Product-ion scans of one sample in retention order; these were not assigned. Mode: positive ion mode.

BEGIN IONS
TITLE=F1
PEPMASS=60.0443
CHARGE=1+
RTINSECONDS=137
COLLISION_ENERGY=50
42.0337 1
43.0178 30
60.0443 100
END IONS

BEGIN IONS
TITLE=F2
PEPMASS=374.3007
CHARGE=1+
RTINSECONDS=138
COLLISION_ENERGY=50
50.9591 100
53.2173 90
62.7963 88
63.4323 86
75.5300 83
133.7624 95
188.8353 86
289.3605 92
END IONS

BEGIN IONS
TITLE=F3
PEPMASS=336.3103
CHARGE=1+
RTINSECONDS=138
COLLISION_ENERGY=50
55.7160 88
105.7564 87
180.7323 100
331.9041 87
END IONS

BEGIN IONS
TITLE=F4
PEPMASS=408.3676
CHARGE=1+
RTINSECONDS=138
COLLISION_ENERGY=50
51.4266 84
55.3296 76
57.9665 100
END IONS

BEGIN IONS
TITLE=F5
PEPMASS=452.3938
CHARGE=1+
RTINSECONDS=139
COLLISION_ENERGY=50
89.0603 100
92.9392 82
133.8383 89
196.7943 82
END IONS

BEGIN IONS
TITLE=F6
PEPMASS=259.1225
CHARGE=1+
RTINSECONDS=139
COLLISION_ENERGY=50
59.2499 27
65.2549 22
101.3512 30
167.0732 100
222.6491 25
250.8569 27
END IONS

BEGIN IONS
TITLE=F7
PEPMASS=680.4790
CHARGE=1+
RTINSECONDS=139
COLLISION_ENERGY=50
227.0874 92
269.4064 100
636.0906 90
END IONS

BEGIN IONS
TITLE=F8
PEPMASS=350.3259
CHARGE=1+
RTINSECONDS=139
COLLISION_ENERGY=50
66.8844 92
102.3899 100
114.3951 86
196.3565 99
END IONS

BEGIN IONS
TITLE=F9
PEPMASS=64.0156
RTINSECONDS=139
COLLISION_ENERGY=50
49.4676 99
50.4689 100
62.2527 93
END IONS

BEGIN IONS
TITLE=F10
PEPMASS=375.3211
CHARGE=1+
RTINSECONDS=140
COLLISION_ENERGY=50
51.8836 90
68.1892 90
88.7095 100
117.6640 84
END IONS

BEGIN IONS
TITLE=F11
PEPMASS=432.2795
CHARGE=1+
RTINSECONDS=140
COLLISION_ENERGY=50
103.2660 100
END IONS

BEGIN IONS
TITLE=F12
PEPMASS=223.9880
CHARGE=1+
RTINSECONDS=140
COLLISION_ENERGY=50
58.7959 100
81.2851 84
81.8510 87
97.4107 98
106.1033 84
146.9315 94
END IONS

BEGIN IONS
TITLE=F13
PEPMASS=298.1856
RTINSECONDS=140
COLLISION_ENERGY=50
55.9613 78
56.0643 99
60.0604 91
83.9206 81
87.9887 80
89.9824 85
104.9163 77
108.0296 80
177.0259 89
179.0002 96
186.8400 80
204.7961 85
270.8680 100
295.0398 84
END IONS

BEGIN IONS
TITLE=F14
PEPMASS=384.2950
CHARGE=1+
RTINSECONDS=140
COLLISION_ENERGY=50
59.0491 100
72.8663 60
79.2251 62
121.1076 54
199.5929 58
END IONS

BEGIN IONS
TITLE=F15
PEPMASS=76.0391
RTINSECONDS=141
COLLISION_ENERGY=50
53.6978 18
76.0392 100
END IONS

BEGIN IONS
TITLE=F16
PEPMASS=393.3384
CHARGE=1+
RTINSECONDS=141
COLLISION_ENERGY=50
58.2992 8
72.6235 9
72.7893 8
94.4706 8
101.8303 8
139.6570 8
250.1599 12
251.1665 21
322.2529 100
END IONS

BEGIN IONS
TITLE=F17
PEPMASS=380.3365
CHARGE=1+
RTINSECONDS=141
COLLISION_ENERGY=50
51.1365 87
61.2211 86
68.1650 96
68.2987 100
120.2521 88
202.6706 91
260.9993 99
308.5960 97
END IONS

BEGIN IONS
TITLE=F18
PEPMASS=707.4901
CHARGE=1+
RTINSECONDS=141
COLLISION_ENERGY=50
327.0794 50
383.1392 32
439.2021 56
495.2656 100
551.3295 67
607.3916 30
END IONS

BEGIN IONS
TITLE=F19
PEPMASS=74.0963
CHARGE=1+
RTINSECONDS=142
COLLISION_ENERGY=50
51.4197 100
END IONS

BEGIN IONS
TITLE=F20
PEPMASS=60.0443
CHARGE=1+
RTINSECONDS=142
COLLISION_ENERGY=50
42.0338 1
43.0178 30
60.0443 100
END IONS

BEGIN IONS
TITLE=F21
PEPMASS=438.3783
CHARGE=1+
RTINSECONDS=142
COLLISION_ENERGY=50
61.7650 46
77.7969 47
89.0599 100
104.2440 45
149.1795 43
288.5465 44
END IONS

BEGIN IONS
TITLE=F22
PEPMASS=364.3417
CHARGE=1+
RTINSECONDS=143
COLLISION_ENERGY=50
53.0251 87
69.2651 84
86.6690 86
87.9240 83
125.3348 76
208.9246 76
226.5608 100
256.6589 86
END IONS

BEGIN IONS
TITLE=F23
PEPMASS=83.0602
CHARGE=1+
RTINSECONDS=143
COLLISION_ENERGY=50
42.0338 100
83.0602 22
END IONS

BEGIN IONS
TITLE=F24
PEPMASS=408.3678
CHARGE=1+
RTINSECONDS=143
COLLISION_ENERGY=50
67.5397 100
89.0598 79
89.1050 77
157.2990 87
167.7655 81
191.6702 83
198.8191 82
204.5938 83
END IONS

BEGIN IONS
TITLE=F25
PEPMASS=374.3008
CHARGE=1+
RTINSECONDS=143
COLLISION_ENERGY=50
58.4149 100
83.5894 97
121.1787 98
169.6863 97
END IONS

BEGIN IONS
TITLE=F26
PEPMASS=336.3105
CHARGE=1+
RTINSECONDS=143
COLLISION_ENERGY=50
64.7039 100
80.2780 90
END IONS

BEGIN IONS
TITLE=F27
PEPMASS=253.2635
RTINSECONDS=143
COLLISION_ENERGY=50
50.3350 15
85.3079 15
99.6673 17
132.0346 17
177.5509 15
185.4826 15
217.2882 18
253.2652 100
END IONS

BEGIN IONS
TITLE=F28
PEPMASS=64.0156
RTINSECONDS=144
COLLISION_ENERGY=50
42.0464 99
50.6193 100
50.7156 98
END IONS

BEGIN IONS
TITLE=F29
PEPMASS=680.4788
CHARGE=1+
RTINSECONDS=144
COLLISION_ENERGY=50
99.1048 81
159.0472 92
264.8487 100
281.8600 87
END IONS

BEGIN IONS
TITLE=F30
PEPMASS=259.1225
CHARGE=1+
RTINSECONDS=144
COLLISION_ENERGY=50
62.3070 17
71.2987 15
127.0891 17
139.7918 15
167.0730 100
228.4260 26
259.1235 23
END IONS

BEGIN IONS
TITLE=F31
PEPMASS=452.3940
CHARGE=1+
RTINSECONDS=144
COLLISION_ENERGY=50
89.0601 100
141.1151 52
197.9912 51
441.2713 54
END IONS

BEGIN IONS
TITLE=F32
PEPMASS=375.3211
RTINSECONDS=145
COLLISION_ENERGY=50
63.8131 85
103.2574 89
190.3702 100
369.5455 99
END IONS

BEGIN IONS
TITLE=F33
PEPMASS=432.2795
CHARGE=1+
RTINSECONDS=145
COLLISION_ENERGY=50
56.6382 81
69.1522 82
73.6405 84
80.9697 87
84.3674 91
137.0939 91
187.9706 100
END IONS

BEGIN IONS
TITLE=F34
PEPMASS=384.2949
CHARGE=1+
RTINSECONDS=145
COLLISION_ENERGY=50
53.3592 78
55.2466 70
59.0491 100
66.4932 78
68.3890 94
87.3022 82
87.3615 72
146.8913 79
154.3968 75
189.5039 73
225.5708 83
229.4220 72
241.3013 71
END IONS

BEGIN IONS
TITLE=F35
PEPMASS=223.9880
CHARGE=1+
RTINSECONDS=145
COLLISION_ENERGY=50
59.4850 100
94.3834 98
130.5462 92
203.1467 96
END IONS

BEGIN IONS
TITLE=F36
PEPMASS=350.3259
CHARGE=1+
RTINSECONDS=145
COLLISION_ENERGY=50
55.7878 74
59.6303 79
59.9174 79
88.9238 87
94.6736 100
END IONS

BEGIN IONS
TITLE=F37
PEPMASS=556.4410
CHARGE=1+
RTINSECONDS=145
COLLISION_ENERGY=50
89.0596 100
155.1917 99
166.0012 76
215.8947 73
337.8391 87
END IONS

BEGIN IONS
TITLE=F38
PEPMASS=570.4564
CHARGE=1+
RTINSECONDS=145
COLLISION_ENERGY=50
112.0256 83
119.0033 84
136.1160 77
333.0978 77
357.4188 90
374.4184 85
376.8327 100
END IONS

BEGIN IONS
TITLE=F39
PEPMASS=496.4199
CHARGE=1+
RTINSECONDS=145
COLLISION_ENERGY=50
89.0597 100
101.9811 56
131.8336 50
310.0061 49
347.1250 59
477.0244 49
END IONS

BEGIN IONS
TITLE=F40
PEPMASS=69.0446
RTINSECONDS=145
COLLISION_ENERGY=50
46.8601 20
69.0447 100
END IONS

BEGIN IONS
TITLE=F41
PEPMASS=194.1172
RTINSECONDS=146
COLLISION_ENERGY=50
58.0652 24
107.0487 23
135.0443 100
194.1182 51
END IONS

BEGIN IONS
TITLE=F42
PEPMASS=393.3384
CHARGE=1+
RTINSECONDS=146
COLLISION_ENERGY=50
177.9769 11
250.1597 19
251.1662 20
281.2177 12
322.2518 100
END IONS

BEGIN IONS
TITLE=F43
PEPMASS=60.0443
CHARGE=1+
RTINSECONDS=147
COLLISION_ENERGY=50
42.0337 1
43.0178 36
60.0443 100
END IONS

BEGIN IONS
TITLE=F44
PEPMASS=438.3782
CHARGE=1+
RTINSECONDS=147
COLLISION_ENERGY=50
89.0602 100
94.2034 39
188.5915 48
212.5162 39
END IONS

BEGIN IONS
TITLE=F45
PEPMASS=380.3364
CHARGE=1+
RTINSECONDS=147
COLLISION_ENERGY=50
54.5882 54
56.9742 59
89.0601 100
123.9336 68
228.3724 61
237.5742 61
250.5962 65
END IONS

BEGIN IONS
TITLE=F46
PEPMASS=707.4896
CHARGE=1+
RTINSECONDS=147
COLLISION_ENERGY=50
140.9574 23
265.8643 27
327.0767 79
375.2258 26
383.1409 69
439.2043 53
495.2650 100
551.3228 57
607.3921 41
END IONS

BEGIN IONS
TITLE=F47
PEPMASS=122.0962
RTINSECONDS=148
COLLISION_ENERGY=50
56.7807 6
63.1766 5
122.0963 100
END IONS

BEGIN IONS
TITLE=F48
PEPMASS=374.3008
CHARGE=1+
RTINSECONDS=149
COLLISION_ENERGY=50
50.3037 93
75.5844 91
224.3196 100
END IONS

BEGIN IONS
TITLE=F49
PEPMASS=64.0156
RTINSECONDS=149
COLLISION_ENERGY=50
49.0506 100
END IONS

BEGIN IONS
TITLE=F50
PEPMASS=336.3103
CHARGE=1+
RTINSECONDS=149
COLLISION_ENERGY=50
70.7069 100
103.5323 77
185.3152 85
245.8456 77
296.9160 88
END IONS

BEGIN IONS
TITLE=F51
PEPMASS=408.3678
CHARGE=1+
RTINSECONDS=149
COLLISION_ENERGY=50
59.7771 78
89.0600 100
89.6500 80
310.9395 65
END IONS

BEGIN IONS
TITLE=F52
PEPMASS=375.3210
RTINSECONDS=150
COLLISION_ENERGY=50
53.9967 89
75.9469 88
183.8834 82
275.8490 100
END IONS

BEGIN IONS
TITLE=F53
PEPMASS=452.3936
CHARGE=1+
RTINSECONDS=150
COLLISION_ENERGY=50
58.1717 58
64.5714 58
73.5730 55
78.4450 61
89.0599 100
118.0732 61
END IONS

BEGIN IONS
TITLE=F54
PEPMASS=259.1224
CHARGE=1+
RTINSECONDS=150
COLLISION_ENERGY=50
50.1025 19
81.2241 23
88.7020 23
118.7455 19
128.7659 21
167.0721 100
259.1208 27
END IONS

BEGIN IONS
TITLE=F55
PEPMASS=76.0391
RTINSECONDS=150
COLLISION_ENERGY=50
56.0463 18
76.0390 100
END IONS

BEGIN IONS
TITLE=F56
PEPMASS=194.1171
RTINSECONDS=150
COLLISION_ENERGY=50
58.0650 33
107.0490 27
123.0786 15
135.0440 100
194.1182 53
END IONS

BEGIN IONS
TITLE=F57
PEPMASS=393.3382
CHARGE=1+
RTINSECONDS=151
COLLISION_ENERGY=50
55.5499 10
88.7890 8
134.3494 9
250.1591 16
251.1664 15
322.2526 100
END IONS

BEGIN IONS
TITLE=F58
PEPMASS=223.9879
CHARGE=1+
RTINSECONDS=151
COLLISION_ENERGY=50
54.3024 95
72.9139 81
95.6925 100
98.1618 81
END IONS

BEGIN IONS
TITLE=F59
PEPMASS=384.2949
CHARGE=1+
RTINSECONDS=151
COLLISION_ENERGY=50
59.0489 100
69.2600 52
78.3782 49
87.6463 55
95.1594 56
END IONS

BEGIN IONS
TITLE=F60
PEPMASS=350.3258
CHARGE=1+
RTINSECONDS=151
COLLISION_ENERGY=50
74.0306 95
132.4187 100
205.7244 87
235.4086 99
END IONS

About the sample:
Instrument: Thermo Orbitrap Exploris 240
This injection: run type: blank
Study: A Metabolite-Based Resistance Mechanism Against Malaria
